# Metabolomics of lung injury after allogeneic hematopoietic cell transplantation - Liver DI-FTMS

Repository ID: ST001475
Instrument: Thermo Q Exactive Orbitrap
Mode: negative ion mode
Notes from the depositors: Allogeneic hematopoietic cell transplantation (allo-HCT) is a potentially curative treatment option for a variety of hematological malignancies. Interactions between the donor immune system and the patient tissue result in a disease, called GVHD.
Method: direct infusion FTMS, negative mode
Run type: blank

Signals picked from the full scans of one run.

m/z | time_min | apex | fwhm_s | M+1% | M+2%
763.773 | 9.32 | 4.7e2 | 47 | - | -
784.760 | 9.32 | 3.8e2 | 29 | - | -
455.024 | 9.32 | 2.3e2 | 23 | - | -
232.064 | 9.41 | 4.3e2 | 76 | - | -
203.082 | 9.51 | 1.0e5 | 29 | - | -
219.082 | 9.51 | 4.0e4 | 94 | - | -
233.056 | 9.51 | 3.6e2 | 35 | - | -
709.783 | 9.61 | 3.3e2 | 70 | - | -
647.948 | 9.61 | 2.7e2 | 70 | - | -
1112.910 | 9.71 | 2.9e2 | 35 | - | -
233.061 | 9.80 | 4.0e2 | 47 | - | -
853.718 | 9.80 | 3.8e2 | 59 | - | -
196.984 | 9.80 | 3.2e2 | 53 | - | -
805.806 | 9.80 | 2.9e2 | 35 | - | -
747.840 | 9.80 | 2.5e2 | 41 | - | -
216.082 | 9.90 | 7.5e4 | 65 | - | -
328.968 | 9.90 | 2.0e4 | 53 | - | -
1202.681 | 10.10 | 1.1e3 | 29 | - | -
669.789 | 10.10 | 3.5e2 | 35 | - | -
859.773 | 10.20 | 3.4e2 | 29 | - | -
